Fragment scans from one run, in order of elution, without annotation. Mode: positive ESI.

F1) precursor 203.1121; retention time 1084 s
idx	m/z	I %
1	82.9993	100
2	101.0082	58
3	111.0014	1
4	128.9539	5
5	143.0197	17
6	143.0558	83
7	161.0594	3
8	161.0702	3
9	186.1091	1
10	203.1098	48

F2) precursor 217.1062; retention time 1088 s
idx	m/z	I %
1	54.9865	9
2	98.9769	100
3	114.9161	30
4	157.0143	20
5	158.0116	2
6	158.0172	14
7	175.9819	14
8	217.1079	71

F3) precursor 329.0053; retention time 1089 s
idx	m/z	I %
1	80.9715	4
2	98.9845	98
3	139.0135	1
4	162.9290	10
5	174.9896	43
6	176.9885	25
7	250.9899	8
8	252.9978	59
9	268.9999	2
10	292.8171	4
11	292.8466	16
12	292.8751	8
13	310.8280	8
14	312.1594	6
15	329.0029	100

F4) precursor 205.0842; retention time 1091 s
idx	m/z	I %
1	82.9979	28
2	84.9965	100
3	91.0567	7
4	102.0145	23
5	103.0063	86
6	127.9587	61
7	128.9565	88
8	145.0191	28
9	145.0366	9
10	145.0521	37
11	149.0224	9
12	159.1156	29
13	160.9511	10
14	163.9661	10
15	169.9684	91
16	170.9625	81
17	170.9695	20
18	186.9867	42
19	186.9978	48
20	187.9949	64
21	188.0012	21

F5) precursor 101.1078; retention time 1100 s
idx	m/z	I %
1	55.0582	1
2	56.0564	1
3	56.0649	2
4	57.0484	1
5	59.0636	60
6	59.0837	1
7	60.0471	2
8	83.0028	1
9	84.0872	5
10	101.1087	100

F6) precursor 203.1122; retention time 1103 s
idx	m/z	I %
1	56.9760	2
2	61.9287	2
3	83.0002	100
4	84.0022	5
5	84.9973	4
6	98.9776	2
7	101.0089	83
8	101.9476	6
9	101.9733	6
10	102.0552	4
11	102.0946	6
12	102.9576	1
13	111.0057	7
14	119.0198	5
15	120.9435	2
16	128.9547	7
17	143.0183	18
18	143.0330	4
19	143.0545	95
20	143.9906	9
21	151.0773	5
22	161.0672	1
23	161.0746	4
24	168.1000	4
25	173.1059	7
26	186.1159	3
27	203.1113	60

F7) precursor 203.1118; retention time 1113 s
idx	m/z	I %
1	82.9998	76
2	83.0108	18
3	83.0219	6
4	98.9747	7
5	101.0087	89
6	128.9603	16
7	143.0186	63
8	143.0549	100
9	161.0675	27
10	173.1114	9
11	184.9709	5

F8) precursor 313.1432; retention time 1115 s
idx	m/z	I %
1	65.0368	4
2	91.0554	85
3	121.0265	8
4	148.8923	3
5	149.0234	100
6	192.9240	3
7	194.8775	3
8	205.0890	34
9	252.9836	5
10	253.1094	2
11	295.1441	2
12	313.1464	30

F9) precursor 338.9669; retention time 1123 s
idx	m/z	I %
1	98.9764	19
2	154.9314	2
3	158.9963	30
4	159.0335	4
5	174.9399	12
6	180.9739	5
7	214.9467	4
8	218.9156	3
9	219.0179	21
10	219.0529	9
11	256.9637	71
12	278.9045	3
13	278.9398	3
14	279.0360	2
15	279.0764	6
16	338.9685	100

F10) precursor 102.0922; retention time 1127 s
idx	m/z	I %
1	57.0740	1
2	58.0683	8
3	60.0483	100
4	60.0844	16
5	72.0863	2
6	74.0982	6
7	102.0937	97

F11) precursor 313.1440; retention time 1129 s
idx	m/z	I %
1	91.0561	71
2	149.0233	100
3	205.0717	3
4	205.0876	19
5	234.8937	3
6	253.0092	6
7	295.1972	5
8	313.1428	49

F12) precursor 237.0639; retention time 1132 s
idx	m/z	I %
1	54.9885	8
2	56.9675	3
3	67.0238	1
4	71.9545	3
5	84.0796	1
6	84.0869	1
7	88.1099	2
8	96.9950	2
9	98.9765	100
10	99.0131	5
11	110.0226	2
12	116.9869	1
13	154.0104	3
14	157.0508	1
15	158.9962	49
16	159.0324	47
17	159.0687	15
18	176.9505	3
19	177.0056	3
20	177.0155	1
21	177.0406	3
22	177.0800	2
23	195.0667	2
24	195.1230	6
25	195.9576	2
26	219.0168	11
27	219.0555	23
28	219.0900	14

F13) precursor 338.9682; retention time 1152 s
idx	m/z	I %
1	98.9761	15
2	158.9026	4
3	158.9972	32
4	159.0343	5
5	172.9394	3
6	174.9227	2
7	180.9763	16
8	214.9533	6
9	216.8664	4
10	216.9498	10
11	216.9776	6
12	218.9300	3
13	218.9471	10
14	219.0158	28
15	219.0554	12
16	219.1190	5
17	234.9553	6
18	234.9923	9
19	236.9340	8
20	256.9636	81
21	260.9527	10
22	276.8867	5
23	278.9431	2
24	278.9836	12
25	279.0354	5
26	280.9291	5
27	294.8733	6
28	338.9674	100

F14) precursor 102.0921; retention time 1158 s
idx	m/z	I %
1	58.0683	9
2	60.0477	100
3	60.0839	18
4	72.0826	2
5	74.0982	6
6	102.0924	94

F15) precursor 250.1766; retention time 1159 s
idx	m/z	I %
1	55.0591	1
2	100.1130	1
3	101.0608	4
4	123.0792	1
5	124.0849	1
6	149.0723	1
7	165.1066	1
8	166.0947	2
9	171.1411	2
10	191.1431	1
11	208.1443	3
12	208.1810	1
13	215.1258	11
14	232.1729	3
15	233.1083	5
16	233.1288	3
17	250.1784	100

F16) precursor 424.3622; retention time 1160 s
idx	m/z	I %
1	88.1070	2
2	89.0591	9
3	89.0668	8
4	133.0852	23
5	149.0223	3
6	177.1094	9
7	195.1256	4
8	203.0988	1
9	215.9842	13
10	239.1476	100
11	241.9834	5
12	242.0119	5
13	257.0383	4
14	259.9765	18
15	262.9852	4
16	316.9990	4
17	320.0036	4
18	325.2879	15
19	407.3112	8
20	407.3405	19
21	424.3640	95

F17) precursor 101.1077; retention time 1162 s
idx	m/z	I %
1	55.0585	3
2	56.0609	4
3	59.0638	59
4	59.0867	1
5	60.0479	5
6	82.9988	3
7	83.0500	1
8	83.0870	1
9	84.0890	4
10	101.1089	100

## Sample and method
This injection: method: positive mode; run type: pooled QC
Study: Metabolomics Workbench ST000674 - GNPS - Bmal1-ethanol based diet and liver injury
